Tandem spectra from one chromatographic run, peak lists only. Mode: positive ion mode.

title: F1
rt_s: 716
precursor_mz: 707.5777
ions:
  172.982: 3
  216.098: 3
  217.154: 3
  226.955: 3
  272.135: 3
  327.084: 3
  423.027: 3
  463.025: 3
  495.263: 4
  495.305: 3
  508.331: 3
  551.326: 5
  552.326: 5
  579.356: 4
  607.400: 4
  608.393: 3
  663.463: 5
  703.578: 4
  704.439: 3
  704.592: 8
  705.582: 4
  707.580: 100

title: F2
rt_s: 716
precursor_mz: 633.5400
ions:
  119.083: 5
  148.052: 6
  176.067: 4
  198.052: 5
  279.121: 4
  325.310: 4
  327.198: 5
  415.166: 7
  421.092: 5
  604.008: 4
  631.416: 5
  631.498: 12
  631.558: 8
  633.541: 100

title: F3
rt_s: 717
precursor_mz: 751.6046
ions:
  101.027: 3
  162.991: 3
  167.056: 2
  176.999: 2
  225.031: 3
  226.043: 2
  281.135: 2
  295.109: 2
  297.272: 3
  311.291: 2
  355.225: 2
  433.362: 2
  453.210: 2
  481.216: 3
  481.357: 3
  498.065: 3
  688.615: 3
  705.510: 3
  706.509: 2
  747.615: 2
  749.623: 17
  751.606: 100

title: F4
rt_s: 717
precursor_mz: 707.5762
ions:
  131.061: 5
  133.976: 4
  284.264: 7
  436.200: 5
  467.023: 4
  493.389: 5
  545.041: 4
  579.350: 7
  607.393: 10
  608.390: 6
  642.601: 5
  703.563: 6
  704.598: 13
  705.421: 4
  705.605: 5
  707.584: 100

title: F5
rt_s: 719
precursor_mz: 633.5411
ions:
  158.956: 5
  183.044: 4
  205.044: 5
  224.991: 5
  232.900: 5
  328.044: 5
  361.168: 5
  413.298: 4
  429.993: 5
  476.302: 7
  625.926: 4
  631.442: 11
  631.524: 21
  633.545: 100

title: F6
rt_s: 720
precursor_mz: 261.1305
ions:
  123.082: 9
  139.080: 6
  180.140: 6
  184.096: 11
  185.058: 8
  201.109: 6
  202.992: 5
  214.055: 5
  217.050: 7
  220.166: 7
  221.901: 5
  227.111: 6
  228.891: 6
  246.906: 6
  261.127: 100

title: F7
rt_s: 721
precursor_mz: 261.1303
ions:
  124.087: 6
  132.983: 6
  143.080: 7
  145.052: 9
  148.113: 8
  174.862: 8
  187.055: 9
  189.089: 7
  202.855: 5
  246.907: 6
  258.879: 6
  261.131: 100

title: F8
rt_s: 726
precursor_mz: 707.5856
ions:
  196.037: 2
  309.282: 2
  705.600: 100
  707.584: 96

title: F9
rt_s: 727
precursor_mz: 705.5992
ions:
  119.081: 2
  162.047: 2
  203.013: 2
  224.134: 1
  233.192: 2
  244.852: 1
  269.242: 1
  283.263: 8
  284.259: 2
  298.275: 2
  311.293: 11
  312.135: 2
  312.301: 2
  319.184: 1
  408.997: 2
  435.196: 2
  588.994: 2
  702.356: 1
  702.617: 1
  703.524: 1
  703.580: 2
  705.598: 100

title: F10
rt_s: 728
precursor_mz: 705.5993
ions:
  151.094: 2
  158.954: 2
  184.886: 2
  207.068: 3
  233.105: 1
  235.126: 2
  253.882: 2
  269.244: 2
  283.260: 10
  297.096: 1
  311.297: 9
  312.290: 3
  312.986: 2
  313.299: 2
  326.395: 2
  330.852: 2
  355.868: 2
  435.182: 3
  452.377: 2
  456.958: 2
  468.197: 2
  705.598: 100

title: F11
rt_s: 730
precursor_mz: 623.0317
ions:
  204.974: 10
  287.948: 7
  289.944: 14
  290.926: 9
  309.950: 5
  331.953: 19
  351.957: 8
  393.972: 15
  395.964: 6
  413.982: 9
  415.970: 18
  416.962: 5
  455.985: 22
  457.983: 6
  475.991: 19
  477.990: 40
  478.990: 8
  494.007: 6
  540.008: 100
  541.015: 11
  558.015: 39
  623.033: 83

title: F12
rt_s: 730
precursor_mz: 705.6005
ions:
  109.099: 3
  152.148: 3
  163.144: 3
  179.022: 3
  184.883: 3
  228.136: 3
  237.230: 3
  271.168: 4
  283.258: 4
  311.293: 5
  312.294: 4
  313.313: 6
  317.846: 3
  327.089: 4
  353.089: 3
  421.312: 3
  426.818: 3
  463.019: 3
  511.832: 3
  563.521: 5
  564.505: 3
  705.597: 100

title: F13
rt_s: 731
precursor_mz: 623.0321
ions:
  248.979: 6
  269.938: 5
  287.953: 6
  290.930: 8
  329.957: 7
  331.957: 15
  351.961: 10
  373.961: 9
  393.974: 23
  413.970: 13
  415.978: 11
  455.988: 28
  457.977: 5
  475.993: 24
  476.996: 6
  477.993: 36
  478.991: 9
  540.006: 100
  541.013: 11
  558.012: 30
  602.023: 8
  623.033: 96

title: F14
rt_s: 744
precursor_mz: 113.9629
ions:
  98.958: 66
  99.952: 100
  101.950: 74
  103.942: 56
  104.951: 66
  108.064: 51

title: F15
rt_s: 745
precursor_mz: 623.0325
ions:
  204.974: 4
  287.951: 5
  289.942: 10
  291.937: 6
  311.944: 4
  329.960: 5
  331.954: 13
  349.966: 5
  351.960: 6
  353.956: 5
  393.971: 20
  413.975: 12
  415.972: 11
  455.987: 19
  457.987: 6
  475.994: 24
  477.989: 40
  478.987: 7
  540.006: 100
  541.010: 14
  558.018: 35
  623.032: 98

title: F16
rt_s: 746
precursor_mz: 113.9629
ions:
  98.961: 78
  100.954: 83
  104.954: 60
  105.945: 83
  106.952: 75
  107.059: 100
  108.066: 45
  113.962: 49

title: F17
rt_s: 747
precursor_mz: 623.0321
ions:
  287.947: 6
  289.943: 8
  291.939: 5
  311.947: 5
  329.957: 5
  331.955: 14
  349.963: 4
  351.959: 9
  353.955: 5
  373.961: 5
  393.970: 26
  413.978: 16
  415.974: 14
  455.988: 20
  457.986: 7
  475.992: 27
  477.989: 44
  478.985: 4
  540.005: 100
  541.008: 13
  558.016: 35
  623.031: 92

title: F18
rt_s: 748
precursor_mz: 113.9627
ions:
  94.943: 41
  99.946: 47
  100.958: 54
  102.953: 62
  103.945: 71
  104.953: 49
  107.069: 62
  108.064: 100

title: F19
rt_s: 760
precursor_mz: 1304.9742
ions:
  248.894: 11
  266.908: 8
  581.922: 6
  582.016: 11
  602.017: 15
  617.954: 7
  622.027: 25
  623.035: 8
  637.955: 8
  661.955: 7
  681.953: 21
  683.953: 39
  685.946: 20
  701.961: 100
  702.965: 7
  703.965: 42
  705.969: 9
  711.961: 29
  713.944: 7
  723.996: 6
  725.943: 5
  1190.750: 6

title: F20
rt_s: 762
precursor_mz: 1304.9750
ions:
  415.015: 6
  519.987: 6
  561.995: 6
  563.889: 6
  579.647: 6
  582.020: 33
  582.070: 6
  602.028: 13
  619.931: 7
  622.034: 17
  637.936: 6
  639.169: 6
  663.948: 14
  681.946: 17
  683.953: 50
  685.939: 18
  701.961: 100
  702.963: 23
  703.956: 59
  704.969: 9
  711.962: 16
  1039.977: 7

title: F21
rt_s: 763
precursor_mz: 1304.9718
ions:
  248.907: 6
  266.915: 6
  297.965: 5
  477.986: 5
  582.017: 20
  602.025: 21
  622.036: 13
  652.251: 6
  664.951: 6
  681.958: 22
  682.954: 6
  683.950: 19
  684.944: 11
  685.948: 24
  701.964: 100
  702.962: 25
  703.969: 32
  704.965: 12
  711.948: 13
  713.965: 9
  724.962: 6
  802.710: 5

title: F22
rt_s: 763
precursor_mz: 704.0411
ions:
  123.002: 8
  220.902: 8
  226.047: 8
  247.955: 7
  256.931: 13
  268.945: 9
  282.883: 10
  346.822: 8
  433.781: 7
  443.181: 7
  490.784: 10
  494.241: 7
  504.677: 9
  512.685: 10
  517.348: 8
  519.724: 8
  589.265: 12
  602.020: 9
  622.021: 22
  644.012: 100
  645.020: 17
  668.815: 7

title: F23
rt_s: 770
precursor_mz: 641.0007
ions:
  181.017: 25
  192.902: 28
  210.970: 25
  238.991: 26
  250.941: 26
  252.919: 24
  302.831: 25
  318.802: 26
  331.957: 39
  342.785: 25
  346.027: 29
  381.914: 27
  456.004: 26
  456.286: 35
  488.379: 28
  505.685: 25
  510.837: 26
  582.712: 25
  602.012: 100
  622.022: 54
  623.992: 26
  641.003: 85

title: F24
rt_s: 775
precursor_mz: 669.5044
ions:
  289.959: 3
  317.814: 3
  321.933: 3
  362.986: 3
  363.956: 2
  368.950: 3
  390.983: 4
  417.844: 2
  439.828: 2
  477.986: 4
  502.808: 3
  516.204: 2
  520.011: 2
  538.011: 3
  540.011: 11
  543.667: 3
  547.044: 3
  559.016: 3
  602.026: 12
  622.031: 100
  623.034: 19
  624.033: 5

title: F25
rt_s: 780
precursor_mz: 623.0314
ions:
  269.938: 5
  287.946: 4
  289.943: 9
  290.928: 5
  291.939: 5
  329.959: 4
  331.954: 12
  333.950: 5
  351.961: 8
  353.954: 4
  393.971: 19
  413.977: 18
  415.973: 13
  455.988: 21
  457.984: 6
  475.994: 26
  477.989: 41
  478.981: 4
  540.005: 100
  541.010: 12
  558.017: 35
  623.032: 80

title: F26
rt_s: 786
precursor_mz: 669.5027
ions:
  280.948: 9
  286.919: 7
  291.907: 6
  355.067: 7
  377.991: 5
  393.991: 11
  402.356: 7
  432.897: 6
  456.011: 8
  458.979: 7
  466.802: 6
  502.735: 5
  507.009: 7
  526.057: 7
  538.008: 6
  539.991: 13
  552.757: 7
  582.020: 13
  602.023: 7
  622.030: 100
  623.027: 18
  624.026: 12

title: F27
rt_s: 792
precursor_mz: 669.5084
ions:
  105.984: 5
  256.881: 5
  269.945: 7
  334.100: 6
  354.844: 6
  370.974: 4
  374.957: 5
  393.961: 6
  415.757: 6
  455.982: 7
  476.999: 5
  488.870: 7
  499.027: 5
  540.012: 22
  602.010: 6
  622.030: 100
  623.032: 20
  639.978: 5

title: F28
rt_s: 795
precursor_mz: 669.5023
ions:
  203.971: 8
  357.061: 6
  387.981: 5
  455.866: 5
  475.995: 7
  480.980: 5
  532.839: 5
  540.006: 15
  540.992: 5
  602.023: 10
  622.029: 100
  623.028: 5
  624.047: 7

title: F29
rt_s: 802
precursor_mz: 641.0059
ions:
  301.036: 17
  332.905: 14
  353.191: 15
  367.992: 14
  376.864: 16
  404.817: 16
  434.000: 20
  460.200: 18
  466.944: 22
  477.992: 14
  478.016: 23
  503.216: 17
  517.266: 16
  536.830: 20
  539.996: 20
  580.918: 15
  581.990: 14
  602.030: 100
  603.027: 23
  607.764: 14
  622.011: 21

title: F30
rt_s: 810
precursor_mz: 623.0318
ions:
  269.936: 5
  289.943: 7
  290.928: 5
  329.958: 5
  331.954: 12
  351.961: 9
  353.956: 5
  373.965: 5
  393.969: 28
  395.969: 5
  413.976: 15
  415.972: 16
  455.987: 21
  457.982: 7
  475.993: 24
  477.989: 43
  478.988: 4
  540.006: 100
  541.009: 13
  558.017: 32
  559.021: 5
  623.031: 83

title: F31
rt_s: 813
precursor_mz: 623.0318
ions:
  269.937: 5
  289.942: 7
  290.926: 6
  311.947: 4
  331.954: 13
  351.959: 9
  353.956: 5
  391.973: 4
  393.970: 24
  395.966: 5
  413.974: 17
  415.973: 17
  455.988: 22
  457.985: 7
  475.993: 24
  477.988: 43
  478.989: 4
  540.006: 100
  541.009: 11
  558.016: 33
  559.018: 5
  623.032: 86

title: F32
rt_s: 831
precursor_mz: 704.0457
ions:
  126.032: 14
  184.959: 9
  261.082: 7
  402.807: 8
  462.055: 7
  489.872: 5
  502.150: 7
  512.007: 8
  539.020: 6
  554.844: 7
  593.973: 6
  622.039: 10
  644.013: 100
  645.021: 5
  645.083: 8
  646.003: 8
  685.976: 14

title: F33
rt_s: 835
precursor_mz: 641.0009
ions:
  294.843: 16
  339.963: 11
  389.988: 12
  396.747: 17
  424.935: 16
  429.816: 16
  475.961: 11
  476.835: 12
  517.981: 16
  519.019: 15
  533.097: 11
  541.949: 12
  582.027: 15
  602.029: 100
  603.036: 15
  619.260: 14
  622.029: 24

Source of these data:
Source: Actinomycetes
Preparation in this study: Actinomycete culture extracts (ethyl acetate, DCM/MeOH and other fractions); UltiMate 3000 UPLC with Bruker Maxis Q-TOF, ESI.
Dataset: T ISH SEVEN STRAIN MODELLING
